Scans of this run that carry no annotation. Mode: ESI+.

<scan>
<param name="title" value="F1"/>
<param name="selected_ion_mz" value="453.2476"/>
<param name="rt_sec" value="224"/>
<mz>137.091 141.087 163.108 167.143 219.095 227.128 437.191 450.277 451.266 453.245</mz>
<rel_int>72 53 85 48 69 68 54 73 244 1000</rel_int>
</scan>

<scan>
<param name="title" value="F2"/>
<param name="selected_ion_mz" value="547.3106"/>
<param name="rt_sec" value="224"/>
<mz>223.096 227.131 233.077 245.138 333.123 337.107 338.109 529.297 545.341 547.316</mz>
<rel_int>140 202 181 216 161 1000 386 167 550 521</rel_int>
</scan>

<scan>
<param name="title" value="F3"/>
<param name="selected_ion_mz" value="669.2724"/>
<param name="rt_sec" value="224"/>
<mz>337.105 337.196 338.105 353.100 549.224 609.252 610.261 667.331 667.372 669.275</mz>
<rel_int>555 71 70 436 86 116 84 56 62 1000</rel_int>
</scan>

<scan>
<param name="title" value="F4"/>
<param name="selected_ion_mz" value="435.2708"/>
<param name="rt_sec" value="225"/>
<mz>99.078 153.089 217.081 277.144 413.169 417.265 433.214 433.255 433.312 435.272</mz>
<rel_int>23 22 26 33 18 33 40 181 26 1000</rel_int>
</scan>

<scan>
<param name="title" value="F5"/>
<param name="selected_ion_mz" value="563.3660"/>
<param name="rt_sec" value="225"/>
<mz>179.109 337.102 410.162 447.297 483.728 503.308 505.305 560.327 561.341 563.364</mz>
<rel_int>39 45 40 47 48 54 61 141 667 1000</rel_int>
</scan>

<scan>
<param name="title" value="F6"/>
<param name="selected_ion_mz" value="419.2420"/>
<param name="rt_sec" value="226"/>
<mz>167.065 173.131 245.137 307.668 361.232 381.125 388.212 389.214 417.231 419.241</mz>
<rel_int>37 32 44 33 72 33 165 36 81 1000</rel_int>
</scan>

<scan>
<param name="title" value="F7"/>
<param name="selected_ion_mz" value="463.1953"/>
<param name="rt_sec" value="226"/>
<mz>125.093 182.071 195.108 305.137 307.131 347.111 365.196 461.247 461.290 463.194</mz>
<rel_int>25 34 37 39 31 50 36 99 115 1000</rel_int>
</scan>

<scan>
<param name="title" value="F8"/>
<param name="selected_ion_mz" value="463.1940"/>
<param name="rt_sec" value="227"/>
<mz>109.066 147.107 347.119 348.109 349.164 370.134 460.261 461.244 461.287 463.194</mz>
<rel_int>23 25 50 33 25 27 34 102 111 1000</rel_int>
</scan>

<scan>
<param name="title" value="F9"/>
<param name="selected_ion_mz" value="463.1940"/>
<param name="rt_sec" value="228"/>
<mz>83.047 145.101 263.131 280.261 307.670 347.112 460.324 461.207 461.283 463.194</mz>
<rel_int>31 25 38 26 24 51 59 40 143 1000</rel_int>
</scan>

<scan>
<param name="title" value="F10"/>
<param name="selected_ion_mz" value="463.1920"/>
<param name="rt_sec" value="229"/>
<mz>181.043 243.079 324.187 341.155 429.260 460.285 461.211 461.250 461.284 463.196</mz>
<rel_int>56 56 43 49 46 59 49 135 187 1000</rel_int>
</scan>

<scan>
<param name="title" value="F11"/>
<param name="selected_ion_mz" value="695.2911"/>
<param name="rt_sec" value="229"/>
<mz>335.112 365.136 379.204 383.197 455.223 635.268 636.274 693.304 693.358 695.286</mz>
<rel_int>75 107 95 93 73 200 154 78 165 1000</rel_int>
</scan>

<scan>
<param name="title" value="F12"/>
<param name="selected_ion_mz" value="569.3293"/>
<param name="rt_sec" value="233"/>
<mz>99.078 123.038 267.165 409.218 551.427 553.277 566.372 567.310 567.339 569.326</mz>
<rel_int>87 113 79 70 82 70 226 297 244 1000</rel_int>
</scan>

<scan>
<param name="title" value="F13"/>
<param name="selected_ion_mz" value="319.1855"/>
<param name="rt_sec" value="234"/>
<mz>153.160 181.186 189.112 191.105 205.077 233.111 261.207 282.283 315.165 319.190</mz>
<rel_int>65 83 65 76 86 65 83 73 78 1000</rel_int>
</scan>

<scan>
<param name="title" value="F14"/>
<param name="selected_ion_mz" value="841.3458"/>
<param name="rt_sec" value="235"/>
<mz>339.199 601.259 721.303 722.313 781.328 782.327 783.335 837.460 839.458 841.346</mz>
<rel_int>39 37 108 33 180 85 37 35 36 1000</rel_int>
</scan>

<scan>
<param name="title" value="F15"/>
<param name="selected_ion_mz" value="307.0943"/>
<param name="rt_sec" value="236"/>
<mz>81.057 227.058 245.068 250.006 263.081 277.060 283.027 298.137 305.172 307.093</mz>
<rel_int>67 83 125 65 158 65 64 60 69 1000</rel_int>
</scan>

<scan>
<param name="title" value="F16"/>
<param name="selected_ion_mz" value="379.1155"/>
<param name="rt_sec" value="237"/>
<mz>151.114 221.031 264.206 265.147 304.189 340.132 357.203 377.194 377.229 379.116</mz>
<rel_int>56 57 61 69 61 57 74 110 290 1000</rel_int>
</scan>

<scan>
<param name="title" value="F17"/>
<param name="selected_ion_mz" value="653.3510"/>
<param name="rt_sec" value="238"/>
<mz>141.090 183.098 337.105 337.232 338.107 339.115 341.189 469.143 651.349 653.353</mz>
<rel_int>31 34 1000 48 217 43 34 53 113 163</rel_int>
</scan>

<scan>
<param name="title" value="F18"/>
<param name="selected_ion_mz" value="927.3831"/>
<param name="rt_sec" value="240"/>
<mz>365.214 546.285 612.254 627.280 807.331 808.347 867.357 868.363 869.371 927.382</mz>
<rel_int>43 28 27 30 56 26 127 88 37 1000</rel_int>
</scan>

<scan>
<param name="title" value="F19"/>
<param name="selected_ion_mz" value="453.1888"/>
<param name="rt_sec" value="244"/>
<mz>93.056 123.038 295.223 351.186 413.237 433.242 437.724 451.266 451.311 453.190</mz>
<rel_int>130 104 134 110 107 117 107 324 201 1000</rel_int>
</scan>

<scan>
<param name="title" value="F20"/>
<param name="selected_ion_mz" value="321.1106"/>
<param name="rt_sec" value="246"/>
<mz>161.130 187.109 241.217 254.130 259.168 271.007 301.238 302.220 319.220 321.110</mz>
<rel_int>93 93 130 121 205 99 143 130 161 1000</rel_int>
</scan>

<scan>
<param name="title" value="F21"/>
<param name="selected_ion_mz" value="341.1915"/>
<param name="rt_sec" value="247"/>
<mz>99.081 155.109 163.072 171.101 295.161 338.103 339.108 339.173 339.250 341.194</mz>
<rel_int>92 96 302 65 61 59 172 81 229 1000</rel_int>
</scan>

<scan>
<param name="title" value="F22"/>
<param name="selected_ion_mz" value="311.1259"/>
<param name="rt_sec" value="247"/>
<mz>142.937 155.101 195.135 231.208 249.222 275.201 277.214 291.198 293.207 311.127</mz>
<rel_int>156 100 109 103 130 99 98 70 309 1000</rel_int>
</scan>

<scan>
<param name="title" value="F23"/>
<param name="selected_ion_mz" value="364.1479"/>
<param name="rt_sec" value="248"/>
<mz>151.099 193.121 231.967 278.105 321.203 340.697 341.129 342.133 359.143 362.308</mz>
<rel_int>236 299 260 244 228 276 1000 323 527 236</rel_int>
</scan>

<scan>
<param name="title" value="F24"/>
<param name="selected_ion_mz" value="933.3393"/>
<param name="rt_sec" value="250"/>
<mz>451.039 469.046 619.225 620.227 621.226 637.235 638.244 669.330</mz>
<rel_int>28 79 1000 316 110 90 29 28</rel_int>
</scan>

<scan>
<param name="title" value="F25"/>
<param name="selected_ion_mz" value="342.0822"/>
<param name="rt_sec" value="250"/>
<mz>105.030 106.033 149.057 150.060 238.999 265.014 267.017 283.025 285.025 342.082</mz>
<rel_int>926 107 1000 80 227 168 86 855 150 180</rel_int>
</scan>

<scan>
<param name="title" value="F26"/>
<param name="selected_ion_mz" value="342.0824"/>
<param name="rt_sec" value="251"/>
<mz>105.029 149.057 150.059 163.073 238.998 265.011 283.026 284.027 285.025 342.085</mz>
<rel_int>926 1000 104 148 158 182 911 108 189 132</rel_int>
</scan>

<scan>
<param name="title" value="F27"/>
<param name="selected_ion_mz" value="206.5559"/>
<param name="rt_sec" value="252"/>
<mz>77.032 105.030 106.035 110.952 179.000 181.031 194.068 195.046 200.982 204.048</mz>
<rel_int>97 1000 198 55 268 64 100 115 106 61</rel_int>
</scan>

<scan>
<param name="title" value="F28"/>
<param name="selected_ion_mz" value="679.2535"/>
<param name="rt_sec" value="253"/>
<mz>189.156 281.158 337.104 338.106 365.137 365.218 366.140 411.237 677.397 677.452</mz>
<rel_int>33 32 731 110 1000 38 272 44 58 62</rel_int>
</scan>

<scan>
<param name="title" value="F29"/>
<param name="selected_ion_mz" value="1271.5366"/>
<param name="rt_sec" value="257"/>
<mz>731.446 795.368 1091.456 1151.486 1152.474 1170.669 1211.499 1212.504 1214.509 1271.529</mz>
<rel_int>15 15 14 44 28 16 106 61 22 1000</rel_int>
</scan>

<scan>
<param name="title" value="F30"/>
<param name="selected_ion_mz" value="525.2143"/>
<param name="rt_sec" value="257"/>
<mz>143.104 189.009 251.167 261.109 297.948 305.098 323.221 409.130 507.366 525.209</mz>
<rel_int>64 55 51 97 51 98 60 56 53 1000</rel_int>
</scan>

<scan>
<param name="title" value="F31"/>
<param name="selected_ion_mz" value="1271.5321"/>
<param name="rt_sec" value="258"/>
<mz>1091.446 1092.458 1151.485 1152.510 1211.509 1212.449 1212.515 1213.436 1213.492 1271.528</mz>
<rel_int>41 32 52 24 56 28 42 25 25 1000</rel_int>
</scan>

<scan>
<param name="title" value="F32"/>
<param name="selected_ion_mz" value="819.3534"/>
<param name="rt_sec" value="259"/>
<mz>265.134 415.230 435.229 464.282 506.347 545.192 759.330 815.477 817.467 819.354</mz>
<rel_int>115 115 160 118 150 166 204 208 217 1000</rel_int>
</scan>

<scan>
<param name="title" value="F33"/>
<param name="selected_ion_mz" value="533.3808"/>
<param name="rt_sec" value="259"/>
<mz>95.043 191.101 265.007 279.165 392.661 421.261 530.387 531.291 531.366 533.384</mz>
<rel_int>69 103 71 74 74 90 90 177 845 1000</rel_int>
</scan>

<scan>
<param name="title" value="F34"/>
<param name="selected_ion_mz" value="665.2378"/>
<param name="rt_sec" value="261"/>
<mz>337.103 337.237 338.110 351.120 352.125 353.132 357.151 532.772 663.340 663.413</mz>
<rel_int>606 40 229 1000 321 65 42 34 60 65</rel_int>
</scan>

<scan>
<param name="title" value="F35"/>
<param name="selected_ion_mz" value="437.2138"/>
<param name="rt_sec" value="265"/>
<mz>183.113 358.255 384.686 393.083 421.217 428.227 434.316 435.266 435.307 437.216</mz>
<rel_int>96 117 91 96 120 91 170 184 91 1000</rel_int>
</scan>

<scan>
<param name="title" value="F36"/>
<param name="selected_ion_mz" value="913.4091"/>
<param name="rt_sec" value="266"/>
<mz>174.098 263.175 415.196 579.311 587.290 647.289 765.367 770.899 911.500 913.403</mz>
<rel_int>105 157 120 114 120 133 114 108 225 1000</rel_int>
</scan>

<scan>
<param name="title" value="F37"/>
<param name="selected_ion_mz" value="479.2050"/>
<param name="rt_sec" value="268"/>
<mz>89.055 148.046 177.110 233.080 361.204 443.324 476.307 477.290 477.316 479.206</mz>
<rel_int>48 31 31 41 41 32 33 161 128 1000</rel_int>
</scan>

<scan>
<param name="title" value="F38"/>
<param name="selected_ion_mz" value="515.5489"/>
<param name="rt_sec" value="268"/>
<mz>115.072 258.232 258.279 259.283 261.116 292.254 333.200 398.360 513.341 515.554</mz>
<rel_int>30 40 1000 134 38 31 35 31 73 156</rel_int>
</scan>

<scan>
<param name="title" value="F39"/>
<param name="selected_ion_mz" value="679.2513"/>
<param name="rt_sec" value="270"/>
<mz>177.114 335.226 337.105 338.106 339.112 365.135 366.140 367.142 676.397 677.424</mz>
<rel_int>24 28 1000 165 26 597 170 28 27 37</rel_int>
</scan>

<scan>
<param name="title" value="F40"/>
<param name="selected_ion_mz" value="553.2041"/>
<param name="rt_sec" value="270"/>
<mz>89.054 149.057 193.082 333.090 550.341 550.380 550.632 551.325 551.570 553.204</mz>
<rel_int>51 495 161 38 35 47 33 84 64 1000</rel_int>
</scan>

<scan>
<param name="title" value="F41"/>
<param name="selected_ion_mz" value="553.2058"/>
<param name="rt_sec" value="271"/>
<mz>89.054 149.057 245.136 333.097 334.094 550.336 551.317 551.568 551.650 553.206</mz>
<rel_int>31 101 36 93 23 27 161 47 59 1000</rel_int>
</scan>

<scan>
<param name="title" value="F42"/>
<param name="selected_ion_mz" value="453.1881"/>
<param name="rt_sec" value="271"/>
<mz>199.111 310.211 317.193 331.195 337.243 347.185 435.282 451.221 451.299 453.189</mz>
<rel_int>32 50 53 43 36 33 39 37 51 1000</rel_int>
</scan>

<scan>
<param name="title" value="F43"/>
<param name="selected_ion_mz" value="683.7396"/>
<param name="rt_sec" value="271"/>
<mz>166.086 337.105 338.103 365.138 366.135 680.463 681.392 681.741 682.085 683.736</mz>
<rel_int>77 66 72 134 108 212 154 150 94 1000</rel_int>
</scan>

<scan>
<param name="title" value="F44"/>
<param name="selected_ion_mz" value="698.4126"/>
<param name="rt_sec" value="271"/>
<mz>89.057 133.083 166.089 188.106 399.179 400.178 695.426 696.419 696.747 698.412</mz>
<rel_int>86 76 74 56 80 64 69 101 154 1000</rel_int>
</scan>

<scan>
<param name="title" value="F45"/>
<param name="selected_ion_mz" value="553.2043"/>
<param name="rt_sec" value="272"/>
<mz>133.082 199.125 333.095 431.168 550.324 550.630 551.322 551.568 551.654 553.204</mz>
<rel_int>13 19 26 21 18 15 126 23 63 1000</rel_int>
</scan>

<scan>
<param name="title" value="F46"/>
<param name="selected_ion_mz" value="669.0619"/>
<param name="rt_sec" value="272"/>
<mz>89.053 133.082 146.092 166.092 177.108 495.257 666.717 667.068 667.400 669.061</mz>
<rel_int>53 103 44 47 97 38 40 57 136 1000</rel_int>
</scan>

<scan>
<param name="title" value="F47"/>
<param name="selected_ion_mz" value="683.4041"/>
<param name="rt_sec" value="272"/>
<mz>337.104 338.111 365.138 366.141 367.138 680.458 681.386 681.467 681.741 683.399</mz>
<rel_int>247 175 428 388 65 122 81 77 131 1000</rel_int>
</scan>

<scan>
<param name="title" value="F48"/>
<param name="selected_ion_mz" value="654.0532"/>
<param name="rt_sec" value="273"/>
<mz>89.053 133.083 144.076 177.112 353.178 365.133 451.223 652.040 652.393 654.047</mz>
<rel_int>77 89 75 52 48 75 72 87 160 1000</rel_int>
</scan>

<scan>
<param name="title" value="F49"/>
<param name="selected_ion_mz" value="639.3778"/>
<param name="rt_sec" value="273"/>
<mz>89.057 133.083 163.074 166.086 177.111 365.141 636.440 637.370 637.709 639.374</mz>
<rel_int>83 89 63 52 66 66 74 197 186 1000</rel_int>
</scan>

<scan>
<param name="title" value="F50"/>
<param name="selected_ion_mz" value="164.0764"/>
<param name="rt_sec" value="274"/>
<mz>105.029 106.033 164.077</mz>
<rel_int>1000 123 374</rel_int>
</scan>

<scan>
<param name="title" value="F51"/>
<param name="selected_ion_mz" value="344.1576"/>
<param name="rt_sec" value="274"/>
<mz>105.029 163.073 164.076</mz>
<rel_int>127 1000 102</rel_int>
</scan>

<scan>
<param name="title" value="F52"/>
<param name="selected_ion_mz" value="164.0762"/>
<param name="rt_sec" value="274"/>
<mz>105.029 106.032 164.076</mz>
<rel_int>1000 135 274</rel_int>
</scan>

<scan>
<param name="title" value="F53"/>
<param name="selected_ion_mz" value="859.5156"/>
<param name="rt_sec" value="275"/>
<mz>133.081 177.109 188.102 232.130 291.230 855.564 856.507 857.038 857.540 859.512</mz>
<rel_int>25 38 15 15 23 18 31 99 156 1000</rel_int>
</scan>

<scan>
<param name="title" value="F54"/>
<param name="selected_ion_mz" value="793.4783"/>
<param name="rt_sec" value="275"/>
<mz>89.055 133.083 177.109 221.139 247.205 291.232 790.466 790.996 791.495 793.474</mz>
<rel_int>17 59 48 26 17 33 47 100 85 1000</rel_int>
</scan>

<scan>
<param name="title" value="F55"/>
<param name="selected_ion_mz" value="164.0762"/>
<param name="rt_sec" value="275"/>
<mz>105.029 106.033 164.077</mz>
<rel_int>1000 119 326</rel_int>
</scan>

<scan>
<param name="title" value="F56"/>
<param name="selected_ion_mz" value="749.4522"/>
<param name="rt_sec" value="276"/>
<mz>89.054 133.082 177.110 199.124 221.137 265.163 746.438 746.968 747.466 749.447</mz>
<rel_int>28 72 77 29 57 30 38 130 87 1000</rel_int>
</scan>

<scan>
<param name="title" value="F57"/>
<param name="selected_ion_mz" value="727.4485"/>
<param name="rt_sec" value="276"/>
<mz>89.054 133.083 177.110 221.137 247.202 265.164 291.232 724.428 724.944 725.452</mz>
<rel_int>390 1000 686 467 251 349 333 456 626 465</rel_int>
</scan>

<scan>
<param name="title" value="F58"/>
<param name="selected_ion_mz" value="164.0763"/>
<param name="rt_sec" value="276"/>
<mz>105.029 106.032 164.076</mz>
<rel_int>1000 107 271</rel_int>
</scan>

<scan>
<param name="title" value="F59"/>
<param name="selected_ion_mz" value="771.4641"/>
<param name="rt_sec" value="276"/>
<mz>89.055 133.082 177.111 221.137 247.208 291.231 768.452 768.980 769.482 771.459</mz>
<rel_int>23 53 28 25 21 21 37 91 70 1000</rel_int>
</scan>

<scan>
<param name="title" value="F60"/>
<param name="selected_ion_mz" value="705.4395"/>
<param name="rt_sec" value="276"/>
<mz>365.136 366.139</mz>
<rel_int>1000 200</rel_int>
</scan>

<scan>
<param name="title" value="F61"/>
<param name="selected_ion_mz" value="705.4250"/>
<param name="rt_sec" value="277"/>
<mz>133.083 177.110 365.136 366.139 702.942 703.443 705.422</mz>
<rel_int>33 26 1000 186 68 50 575</rel_int>
</scan>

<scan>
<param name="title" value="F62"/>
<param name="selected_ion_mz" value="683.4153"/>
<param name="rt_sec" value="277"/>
<mz>89.055 133.083 177.110 221.136 291.232 365.136 366.138 680.927 681.429 683.408</mz>
<rel_int>35 60 48 32 24 30 27 78 63 1000</rel_int>
</scan>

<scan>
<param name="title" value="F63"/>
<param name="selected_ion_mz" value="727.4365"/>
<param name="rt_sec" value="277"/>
<mz>89.055 133.084 166.090 177.109 221.137 291.230 724.429 724.955 725.455 727.435</mz>
<rel_int>17 41 16 37 22 20 28 70 71 1000</rel_int>
</scan>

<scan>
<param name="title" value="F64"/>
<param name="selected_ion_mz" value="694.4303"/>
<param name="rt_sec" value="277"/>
<mz>133.083 177.111 188.104 254.140 291.232 333.216 691.400 691.897 692.402 694.439</mz>
<rel_int>1000 459 569 520 455 486 841 701 556 679</rel_int>
</scan>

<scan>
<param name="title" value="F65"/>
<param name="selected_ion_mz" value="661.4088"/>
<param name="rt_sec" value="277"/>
<mz>89.055 133.082 177.111 199.124 221.137 291.233 365.135 658.387 658.916 659.420</mz>
<rel_int>459 962 759 317 487 399 783 325 1000 776</rel_int>
</scan>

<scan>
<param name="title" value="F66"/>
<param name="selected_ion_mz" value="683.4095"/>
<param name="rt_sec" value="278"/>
<mz>89.055 133.083 177.110 221.137 365.136 672.421 680.403 680.927 681.429 683.409</mz>
<rel_int>32 48 40 28 24 19 27 88 68 1000</rel_int>
</scan>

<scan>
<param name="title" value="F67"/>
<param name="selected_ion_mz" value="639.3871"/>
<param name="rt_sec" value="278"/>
<mz>89.054 133.082 155.096 177.111 221.138 291.230 636.371 636.903 637.403 639.382</mz>
<rel_int>26 43 17 32 16 21 25 51 35 1000</rel_int>
</scan>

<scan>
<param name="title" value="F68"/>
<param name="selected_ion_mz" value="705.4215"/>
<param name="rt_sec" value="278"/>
<mz>89.054 133.083 177.110 291.230 365.136 366.140 702.410 702.939 703.443 705.422</mz>
<rel_int>26 53 26 18 141 31 22 73 76 1000</rel_int>
</scan>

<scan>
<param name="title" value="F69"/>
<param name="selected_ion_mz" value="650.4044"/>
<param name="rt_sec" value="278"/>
<mz>89.054 133.082 177.109 188.102 247.205 291.233 337.103 353.176 647.374 647.875</mz>
<rel_int>644 943 563 643 435 739 1000 494 904 468</rel_int>
</scan>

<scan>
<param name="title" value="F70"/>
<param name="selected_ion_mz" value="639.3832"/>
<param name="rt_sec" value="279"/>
<mz>89.055 133.082 177.110 199.126 221.137 291.232 636.370 636.902 637.403 639.382</mz>
<rel_int>24 42 28 12 18 19 22 49 33 1000</rel_int>
</scan>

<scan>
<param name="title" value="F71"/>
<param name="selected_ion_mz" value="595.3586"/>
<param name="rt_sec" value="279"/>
<mz>89.054 133.081 177.111 199.121 221.138 291.233 592.350 592.872 593.375 595.356</mz>
<rel_int>22 42 25 15 18 19 30 37 30 1000</rel_int>
</scan>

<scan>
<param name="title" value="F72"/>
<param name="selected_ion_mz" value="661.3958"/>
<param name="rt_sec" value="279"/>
<mz>89.055 133.082 177.112 210.116 221.135 365.135 658.385 658.916 659.422 661.396</mz>
<rel_int>22 28 31 20 26 18 29 56 56 1000</rel_int>
</scan>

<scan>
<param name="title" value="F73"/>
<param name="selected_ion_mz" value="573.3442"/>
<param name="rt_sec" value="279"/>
<mz>89.055 133.081 155.095 177.112 221.138 562.351 570.331 570.862 571.369 573.343</mz>
<rel_int>35 45 17 42 20 21 33 31 28 1000</rel_int>
</scan>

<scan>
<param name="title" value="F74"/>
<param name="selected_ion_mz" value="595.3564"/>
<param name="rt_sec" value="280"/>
<mz>89.055 133.083 177.107 199.124 221.136 291.230 592.349 592.858 593.369 595.356</mz>
<rel_int>19 50 21 18 17 25 32 31 28 1000</rel_int>
</scan>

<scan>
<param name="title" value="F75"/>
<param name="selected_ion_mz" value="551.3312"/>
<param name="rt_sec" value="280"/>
<mz>89.054 133.083 177.110 199.124 221.137 548.323 548.827 548.845 549.324 551.330</mz>
<rel_int>28 54 30 21 26 22 19 19 19 1000</rel_int>
</scan>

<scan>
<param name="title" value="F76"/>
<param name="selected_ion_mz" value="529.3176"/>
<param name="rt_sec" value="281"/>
<mz>85.096 89.053 133.082 177.111 183.173 526.311 526.650 526.816 527.306 529.317</mz>
<rel_int>30 19 43 21 42 30 22 32 26 1000</rel_int>
</scan>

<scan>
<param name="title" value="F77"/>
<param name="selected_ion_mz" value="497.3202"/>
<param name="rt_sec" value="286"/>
<mz>89.055 99.111 113.130 133.083 177.110 221.135 327.203 494.310 495.389 497.319</mz>
<rel_int>66 19 16 90 62 20 27 32 33 1000</rel_int>
</scan>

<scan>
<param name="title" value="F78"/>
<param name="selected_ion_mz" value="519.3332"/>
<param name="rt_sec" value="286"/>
<mz>133.083 517.372 519.333</mz>
<rel_int>22 1000 536</rel_int>
</scan>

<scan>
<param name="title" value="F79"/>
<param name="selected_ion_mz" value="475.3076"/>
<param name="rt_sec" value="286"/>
<mz>133.083 473.345 475.306</mz>
<rel_int>33 1000 503</rel_int>
</scan>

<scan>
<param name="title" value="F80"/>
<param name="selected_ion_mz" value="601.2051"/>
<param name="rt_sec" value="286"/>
<mz>89.054 133.082 233.077 234.079 381.096 479.167 583.451 598.399 599.375 601.205</mz>
<rel_int>22 17 32 13 79 45 19 13 21 1000</rel_int>
</scan>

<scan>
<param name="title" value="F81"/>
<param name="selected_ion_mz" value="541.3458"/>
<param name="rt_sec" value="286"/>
<mz>85.096 89.054 133.081 177.110 371.224 538.337 538.834 539.352 539.422 541.345</mz>
<rel_int>22 34 77 44 16 22 22 19 27 1000</rel_int>
</scan>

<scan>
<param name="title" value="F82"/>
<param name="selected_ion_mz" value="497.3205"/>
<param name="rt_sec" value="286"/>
<mz>89.054 99.113 133.083 155.095 177.111 327.197 494.312 495.315 495.389 497.319</mz>
<rel_int>40 14 68 15 26 13 16 17 33 1000</rel_int>
</scan>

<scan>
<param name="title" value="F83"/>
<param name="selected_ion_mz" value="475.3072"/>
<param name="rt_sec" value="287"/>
<mz>133.084 177.110 472.799 473.344 475.306</mz>
<rel_int>33 21 22 1000 654</rel_int>
</scan>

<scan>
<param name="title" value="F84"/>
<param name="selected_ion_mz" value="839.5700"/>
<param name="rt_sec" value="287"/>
<mz>89.053 835.623 836.628 839.569</mz>
<rel_int>8 11 6 1000</rel_int>
</scan>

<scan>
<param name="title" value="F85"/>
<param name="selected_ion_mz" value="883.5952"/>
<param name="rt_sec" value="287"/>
<mz>879.637 880.652 881.581 881.621 883.595</mz>
<rel_int>11 6 8 7 1000</rel_int>
</scan>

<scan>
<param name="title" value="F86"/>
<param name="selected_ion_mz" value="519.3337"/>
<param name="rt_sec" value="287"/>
<mz>89.055 133.082 516.327 517.371 519.333</mz>
<rel_int>28 36 27 1000 896</rel_int>
</scan>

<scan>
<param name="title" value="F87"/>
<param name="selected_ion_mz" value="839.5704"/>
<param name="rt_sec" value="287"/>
<mz>835.619 836.624 839.570</mz>
<rel_int>14 7 1000</rel_int>
</scan>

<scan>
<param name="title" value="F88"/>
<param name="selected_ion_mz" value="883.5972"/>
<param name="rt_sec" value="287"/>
<mz>879.645 880.637 883.596</mz>
<rel_int>9 8 1000</rel_int>
</scan>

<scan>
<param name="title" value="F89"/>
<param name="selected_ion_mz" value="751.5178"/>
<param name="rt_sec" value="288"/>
<mz>749.451 751.517</mz>
<rel_int>12 1000</rel_int>
</scan>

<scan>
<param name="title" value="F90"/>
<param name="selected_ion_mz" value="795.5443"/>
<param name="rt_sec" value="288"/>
<mz>791.590 795.544</mz>
<rel_int>7 1000</rel_int>
</scan>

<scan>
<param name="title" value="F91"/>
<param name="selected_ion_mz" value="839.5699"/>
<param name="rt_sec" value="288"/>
<mz>835.612 836.615 839.570</mz>
<rel_int>9 6 1000</rel_int>
</scan>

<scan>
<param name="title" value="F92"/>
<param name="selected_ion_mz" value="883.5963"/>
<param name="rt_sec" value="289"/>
<mz>879.645 880.653 883.597</mz>
<rel_int>16 7 1000</rel_int>
</scan>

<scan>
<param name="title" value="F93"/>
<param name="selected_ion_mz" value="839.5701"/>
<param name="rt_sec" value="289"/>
<mz>835.616 836.617 839.570</mz>
<rel_int>12 6 1000</rel_int>
</scan>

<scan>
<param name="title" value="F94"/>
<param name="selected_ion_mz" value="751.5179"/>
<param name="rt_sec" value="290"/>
<mz>751.518</mz>
<rel_int>1000</rel_int>
</scan>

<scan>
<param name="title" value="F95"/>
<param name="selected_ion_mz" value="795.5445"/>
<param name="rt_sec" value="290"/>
<mz>791.596 795.543</mz>
<rel_int>10 1000</rel_int>
</scan>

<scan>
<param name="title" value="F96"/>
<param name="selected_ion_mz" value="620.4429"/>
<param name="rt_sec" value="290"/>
<mz>540.007 558.018 620.443</mz>
<rel_int>44 24 1000</rel_int>
</scan>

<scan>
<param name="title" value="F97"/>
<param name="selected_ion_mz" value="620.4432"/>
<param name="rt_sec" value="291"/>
<mz>540.008 620.443</mz>
<rel_int>35 1000</rel_int>
</scan>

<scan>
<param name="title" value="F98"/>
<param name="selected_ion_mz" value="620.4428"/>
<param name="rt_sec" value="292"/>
<mz>540.007 620.442</mz>
<rel_int>33 1000</rel_int>
</scan>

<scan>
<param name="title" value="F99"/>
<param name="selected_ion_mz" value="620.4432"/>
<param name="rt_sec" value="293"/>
<mz>540.004 620.443</mz>
<rel_int>25 1000</rel_int>
</scan>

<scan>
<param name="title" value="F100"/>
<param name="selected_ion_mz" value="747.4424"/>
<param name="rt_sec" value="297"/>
<mz>389.165 445.233 446.236 447.241</mz>
<rel_int>27 1000 313 56</rel_int>
</scan>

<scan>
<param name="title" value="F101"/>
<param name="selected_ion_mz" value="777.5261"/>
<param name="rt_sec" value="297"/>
<mz>355.282 356.284 389.168 445.232 446.236 447.240</mz>
<rel_int>762 162 38 1000 210 36</rel_int>
</scan>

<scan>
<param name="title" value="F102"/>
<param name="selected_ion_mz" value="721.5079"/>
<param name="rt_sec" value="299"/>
<mz>337.107 385.180 437.264 718.442 718.550 719.426 719.484 721.507</mz>
<rel_int>9 11 5 6 5 9 19 1000</rel_int>
</scan>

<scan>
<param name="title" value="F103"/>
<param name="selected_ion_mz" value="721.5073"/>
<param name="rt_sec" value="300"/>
<mz>83.047 121.094 337.105 655.467 718.441 718.501 719.406 719.440 719.516 721.507</mz>
<rel_int>6 5 10 5 10 6 14 20 7 1000</rel_int>
</scan>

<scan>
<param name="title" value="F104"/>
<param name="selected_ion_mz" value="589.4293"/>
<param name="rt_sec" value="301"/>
<mz>409.350 469.352 587.388 589.429</mz>
<rel_int>24 13 12 1000</rel_int>
</scan>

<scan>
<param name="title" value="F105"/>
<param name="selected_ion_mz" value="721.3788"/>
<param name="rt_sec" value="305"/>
<mz>177.111 337.105 601.427 602.429 641.484 717.456 718.438 719.437 719.516 721.378</mz>
<rel_int>13 21 22 17 16 17 27 54 17 1000</rel_int>
</scan>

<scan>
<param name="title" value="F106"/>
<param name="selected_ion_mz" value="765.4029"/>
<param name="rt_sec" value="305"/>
<mz>337.107 449.260 645.452 664.475 761.484 762.457 762.496 763.421 763.472 765.404</mz>
<rel_int>58 36 30 32 17 21 28 20 55 1000</rel_int>
</scan>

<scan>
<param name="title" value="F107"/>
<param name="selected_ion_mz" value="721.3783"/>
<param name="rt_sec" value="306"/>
<mz>177.113 407.186 601.433 641.471 717.502 718.465 718.543 719.435 719.461 721.378</mz>
<rel_int>15 25 33 9 13 20 11 45 43 1000</rel_int>
</scan>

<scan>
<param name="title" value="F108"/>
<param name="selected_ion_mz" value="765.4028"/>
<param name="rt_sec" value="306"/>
<mz>337.099 338.111 365.135 369.295 645.452 664.469 762.469 763.498 763.553 765.404</mz>
<rel_int>26 23 21 18 43 17 34 20 17 1000</rel_int>
</scan>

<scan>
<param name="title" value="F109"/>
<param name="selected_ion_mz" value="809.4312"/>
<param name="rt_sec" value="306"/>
<mz>184.073 337.110 689.477 707.487 708.491 805.552 806.545 807.482 807.538 809.427</mz>
<rel_int>46 45 36 25 45 49 52 32 49 1000</rel_int>
</scan>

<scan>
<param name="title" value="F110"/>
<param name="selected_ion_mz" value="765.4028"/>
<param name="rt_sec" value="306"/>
<mz>337.107 369.299 451.268 452.266 482.334 685.498 762.474 763.436 763.495 765.406</mz>
<rel_int>73 29 155 50 33 31 51 35 45 1000</rel_int>
</scan>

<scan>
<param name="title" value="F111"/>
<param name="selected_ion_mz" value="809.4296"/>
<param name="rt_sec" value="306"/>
<mz>184.072 337.102 729.520 805.470 805.518 805.564 806.552 807.478 807.549 809.429</mz>
<rel_int>113 71 36 32 42 35 83 54 63 1000</rel_int>
</scan>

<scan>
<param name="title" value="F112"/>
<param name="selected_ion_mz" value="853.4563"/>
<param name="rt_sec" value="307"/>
<mz>365.136 530.354 591.492 733.507 773.561 849.543 850.540 850.596 851.529 853.457</mz>
<rel_int>66 42 49 70 44 60 56 70 90 1000</rel_int>
</scan>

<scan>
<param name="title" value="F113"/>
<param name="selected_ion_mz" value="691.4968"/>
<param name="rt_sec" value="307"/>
<mz>184.071 227.124 337.105 347.257 355.205 451.271 452.273 688.442 689.467 691.496</mz>
<rel_int>28 46 51 28 28 66 43 74 79 1000</rel_int>
</scan>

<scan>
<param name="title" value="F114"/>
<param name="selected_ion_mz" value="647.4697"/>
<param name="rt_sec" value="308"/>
<mz>337.103 338.101 395.367 481.282 644.031 644.437 645.338 645.396 645.450 647.471</mz>
<rel_int>268 23 24 16 19 29 19 25 54 1000</rel_int>
</scan>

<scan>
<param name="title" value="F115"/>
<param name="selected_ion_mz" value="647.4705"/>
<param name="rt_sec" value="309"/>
<mz>174.096 311.258 337.104 338.103 395.362 457.368 485.402 644.463 645.430 647.471</mz>
<rel_int>11 10 222 37 10 10 10 9 39 1000</rel_int>
</scan>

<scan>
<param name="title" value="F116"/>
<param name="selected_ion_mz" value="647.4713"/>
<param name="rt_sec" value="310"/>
<mz>124.072 335.182 337.104 338.106 429.262 644.285 644.409 645.397 645.445 647.471</mz>
<rel_int>13 24 263 36 15 17 25 49 57 1000</rel_int>
</scan>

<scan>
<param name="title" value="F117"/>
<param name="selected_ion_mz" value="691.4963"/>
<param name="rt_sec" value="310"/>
<mz>147.118 163.111 337.105 398.773 437.305 512.474 688.412 689.462 689.889 691.496</mz>
<rel_int>15 17 38 16 16 17 21 63 16 1000</rel_int>
</scan>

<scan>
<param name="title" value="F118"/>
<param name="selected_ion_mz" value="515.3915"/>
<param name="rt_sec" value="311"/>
<mz>161.114 183.103 209.078 319.225 390.219 397.276 512.349 513.271 513.355 515.389</mz>
<rel_int>13 13 12 21 12 16 16 18 143 1000</rel_int>
</scan>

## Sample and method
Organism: Homo sapiens
Acquired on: maXis
Material: skin
Clinical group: healthy
Project: DrugMetabolism
